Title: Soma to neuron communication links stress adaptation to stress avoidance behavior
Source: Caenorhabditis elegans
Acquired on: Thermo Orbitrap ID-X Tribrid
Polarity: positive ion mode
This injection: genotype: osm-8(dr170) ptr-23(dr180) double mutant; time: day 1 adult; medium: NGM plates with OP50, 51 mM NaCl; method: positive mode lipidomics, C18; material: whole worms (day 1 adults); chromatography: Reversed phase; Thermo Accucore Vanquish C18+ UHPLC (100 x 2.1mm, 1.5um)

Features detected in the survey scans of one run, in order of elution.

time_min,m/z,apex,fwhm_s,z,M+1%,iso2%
17.10,640.5515,2.0e5,11,1,47,-
17.10,668.5826,1.5e5,6,-,-,-
17.10,480.2801,1.5e5,210,-,-,-
17.13,808.6235,3.7e5,6,-,-,-
17.13,352.2329,3.3e5,184,-,-,-
17.13,348.2379,3.1e5,192,-,-,-
17.13,826.6341,2.2e5,6,-,-,-
17.13,770.6060,1.6e5,8,-,-,-
17.13,336.2380,1.4e5,193,-,-,-
17.15,652.5510,4.3e5,6,-,-,-
17.15,796.5822,2.7e5,6,-,-,-
17.15,886.6892,1.9e5,8,1,52,-
17.15,290.1961,1.8e5,110,-,-,-
17.18,842.6628,9.1e5,9,1,55,15
17.18,576.5713,8.1e5,6,1,42,-
17.18,812.6159,5.2e5,8,1,48,-
17.18,766.5711,3.7e5,9,1,54,-
17.18,796.6650,3.1e5,6,-,-,-
17.18,302.1961,2.9e5,126,-,-,-
17.20,682.6451,8.6e5,8,1,39,-
17.20,789.6839,5.5e5,9,1,57,-
17.20,627.6123,5.4e5,6,-,-,-
17.20,804.6474,5.3e5,9,1,59,-
17.20,725.7126,4.9e5,6,1,46,-
17.20,374.2172,2.2e5,202,-,-,-
17.23,1349.2142,1.5e6,6,1,89,41
17.23,748.6139,1.2e6,8,1,20,-
17.23,711.6971,9.5e5,8,1,54,-
17.23,686.5927,7.1e5,14,1,48,-
17.23,707.6182,6.0e5,6,1,49,-
17.23,826.7493,6.0e5,8,1,63,-
17.23,1371.1956,5.8e5,6,1,100,-
17.23,1270.1595,4.0e5,6,1,96,46
17.23,1395.2757,3.4e5,5,1,54,-
17.23,798.7181,3.3e5,6,-,-,-
17.23,535.5447,3.3e5,6,-,-,-
17.23,784.7030,2.6e5,8,-,-,-
17.23,664.5876,2.5e5,11,1,58,-
17.23,725.6290,2.4e5,6,-,-,-
17.23,712.6086,1.4e5,8,-,-,-
17.25,676.5873,7.6e5,8,1,37,-
17.25,651.5555,4.8e5,8,-,-,-
17.25,714.6245,3.7e5,11,1,36,-
17.25,316.2117,2.2e5,275,-,-,-
17.25,454.2645,1.5e5,215,-,-,-
17.28,669.5665,3.8e5,9,1,34,-
17.28,819.6947,3.7e5,12,1,54,-
17.28,788.6524,2.9e5,9,-,-,-
17.28,691.5483,2.2e5,12,1,45,-
17.30,846.7022,7.4e5,6,1,49,-
17.30,698.6656,4.0e5,6,-,-,-
17.30,823.6662,3.9e5,6,1,58,-
17.30,824.6165,3.1e5,6,1,60,-
17.30,678.6003,2.6e5,6,-,-,-
17.33,712.6448,1.5e6,8,1,41,-
17.33,798.7543,6.6e5,6,1,58,-
17.33,770.7222,4.2e5,6,1,52,-
17.33,782.7232,3.4e5,5,-,-,-
17.33,927.7597,2.1e5,6,-,-,-
17.33,913.7424,2.0e5,15,1,72,-
17.33,899.7288,1.6e5,11,-,-,-
17.35,525.5605,5.1e5,6,-,-,-
17.35,753.6710,3.6e5,6,1,60,-
17.35,770.6055,3.2e5,8,1,45,25
17.35,489.5392,3.0e5,6,-,-,-
17.35,864.7243,2.9e5,9,-,-,-
17.35,756.7078,2.8e5,6,1,54,-
17.35,884.6873,2.1e5,6,-,-,-
17.35,848.6158,1.7e5,6,-,-,-
17.38,796.6649,1.4e6,6,1,49,-
17.38,836.6578,1.1e6,8,1,47,15
17.38,859.7338,9.8e5,6,1,54,-
17.38,692.5818,2.4e5,6,-,-,-
17.40,742.5978,1.3e6,6,1,52,-
17.40,770.6286,8.8e5,6,1,56,-
17.40,626.5716,5.5e5,9,1,47,-
17.40,768.5872,2.8e5,9,-,-,-
17.40,631.5268,1.7e5,18,-,-,-
17.43,539.5395,1.4e6,6,1,37,-
17.43,584.5974,6.0e5,6,-,-,-
17.43,804.6469,3.2e5,9,-,-,-
17.43,704.5819,3.0e5,8,1,52,-
17.43,461.5079,2.8e5,6,-,-,-
17.43,521.5289,2.6e5,6,-,-,-
17.43,732.6133,2.0e5,6,-,-,-
17.43,832.6715,1.6e5,8,-,-,-
17.45,853.6759,4.2e5,9,1,56,-
17.45,828.6917,3.1e5,6,-,-,-
17.45,756.6702,2.5e5,6,-,-,-
17.48,868.6806,3.5e5,9,1,60,19
17.48,822.5977,1.6e5,6,-,-,-
17.48,983.8230,1.6e5,6,-,-,-
17.51,638.5717,1.2e6,8,1,42,-
17.51,643.5269,4.6e5,9,1,36,-
17.51,759.6371,4.5e5,8,1,46,-
17.51,762.6004,3.2e5,8,1,41,-
17.51,666.6035,2.2e5,8,-,-,-
17.56,769.5860,9.0e5,6,1,48,30
17.56,686.5925,6.1e5,8,1,48,-
17.56,772.6210,4.9e5,9,1,54,-
17.56,714.6241,2.9e5,6,-,-,-
17.56,669.5659,2.3e5,6,-,-,-
17.56,768.6129,2.1e5,11,-,-,-
17.56,885.7023,1.5e5,6,-,-,-
17.58,666.5665,9.1e5,8,1,42,-
17.58,620.5973,8.6e5,6,1,50,-
17.58,694.5980,4.5e5,9,1,49,-
17.58,718.5976,4.2e5,6,1,43,-
17.58,661.5935,2.2e5,6,-,-,-
17.58,603.5342,2.1e5,6,-,-,-
17.58,671.5218,1.9e5,6,-,-,-
17.61,873.2665,5.7e5,6,-,-,-
17.61,768.5873,5.6e5,8,-,-,-
17.61,874.2669,5.2e5,6,1,69,-
17.61,860.2713,4.4e5,6,1,83,-
17.61,664.5872,4.3e5,8,1,57,-
17.61,886.7332,3.3e5,6,-,-,-
17.61,730.5977,2.5e5,6,-,-,-
17.61,927.7599,2.5e5,6,-,-,-
17.61,789.6472,1.7e5,12,-,-,-
17.63,830.6629,1.0e6,9,1,55,-
17.63,596.5974,8.0e5,6,1,37,-
17.63,870.7386,4.9e5,6,-,-,-
17.63,841.6868,4.9e5,5,-,-,-
17.66,692.6165,3.3e5,6,1,54,-
17.68,769.6659,1.1e6,6,1,42,-
17.68,798.7177,9.0e5,6,1,54,-
17.68,733.5947,7.3e5,6,1,40,-
17.68,815.6996,6.6e5,9,1,55,-
17.68,812.7334,3.2e5,6,-,-,-
17.71,626.6079,5.4e5,6,1,48,-
17.71,826.6317,5.2e5,8,1,57,-
17.71,850.6734,4.7e5,6,-,-,-
17.71,784.7021,3.1e5,8,1,56,-
17.71,810.5979,2.2e5,6,-,-,-
17.71,780.5873,1.9e5,8,1,49,-
17.76,666.6505,1.4e6,8,1,48,-
17.76,695.7020,1.3e6,8,1,51,-
17.76,803.6995,9.9e5,8,1,49,15
17.76,653.6551,9.2e5,8,1,42,-
17.76,709.7177,5.3e5,6,1,40,-
17.78,683.6656,8.2e5,6,1,46,-
17.78,725.7126,5.5e5,6,1,52,-
17.78,696.6617,3.2e5,6,-,-,-
17.78,490.3008,1.5e5,164,-,-,-
17.81,657.5425,6.3e5,9,1,46,-
17.81,680.6183,4.0e5,9,1,47,-
17.81,670.5972,1.5e5,8,-,-,-
17.84,860.7174,3.9e5,6,-,-,-
17.84,730.5971,2.9e5,9,1,43,-
17.86,692.6159,1.1e6,6,1,43,-
17.86,715.6918,5.7e5,6,-,-,-
17.86,654.5666,5.6e5,6,1,37,-
17.86,626.5717,3.1e5,8,-,-,-
17.86,682.5985,2.7e5,5,-,-,-
17.89,654.6394,8.0e5,6,1,44,-
17.89,596.5610,7.7e5,6,-,-,-
17.89,626.6078,4.3e5,6,-,-,-
17.89,493.4977,3.5e5,6,-,-,-
17.89,810.6806,3.2e5,6,-,-,-
17.89,744.6133,3.0e5,11,-,-,-
17.89,848.7276,2.8e5,11,1,30,-
17.89,772.6443,1.7e5,9,-,-,-
17.89,810.5981,1.7e5,6,-,-,-
17.89,617.5494,1.4e5,8,-,-,-
17.91,760.6211,1.1e6,9,1,51,16
17.91,680.5819,1.1e6,6,1,49,-
17.91,708.6137,5.3e5,6,1,49,-
17.91,850.6736,4.6e5,6,1,47,-
17.91,873.7500,2.2e5,6,-,-,-
17.91,878.7398,2.1e5,9,-,-,-
17.91,685.5371,1.6e5,6,-,-,-
17.96,844.6783,6.7e5,9,1,56,17
17.96,867.6918,4.6e5,9,1,49,16
17.96,818.6630,2.9e5,8,1,47,-
17.96,294.1910,1.8e5,97,-,-,-
17.99,346.2223,4.9e5,184,-,-,-
17.99,334.2223,3.3e5,157,-,-,-
17.99,593.5977,3.1e5,6,-,-,-
17.99,360.2380,2.9e5,274,-,-,-
17.99,814.6318,2.3e5,14,1,57,-
17.99,678.6027,2.0e5,11,-,-,-
17.99,318.2274,1.6e5,146,-,-,-
17.99,377.2282,1.4e5,53,-,-,-
17.99,680.7024,1.4e5,6,-,-,-
18.01,860.7178,1.3e6,6,1,51,-
18.01,882.6991,2.9e5,6,-,-,-
18.06,877.7361,3.6e5,9,-,-,-
18.09,734.6291,8.9e5,6,1,58,-
18.11,568.5660,3.2e5,14,1,40,-
18.14,640.5873,1.6e6,8,1,38,9
18.14,785.6186,1.1e6,8,-,-,-
18.14,756.6130,7.1e5,6,1,63,-
18.14,814.6703,4.1e5,8,1,56,-
18.14,645.5426,3.9e5,8,1,34,-
18.14,784.6446,2.3e5,6,-,-,-
18.14,668.6189,2.2e5,8,-,-,-
18.17,727.5657,1.4e6,8,1,54,-
18.17,840.7643,1.0e6,6,-,-,-
18.17,770.6082,6.2e5,6,-,-,-
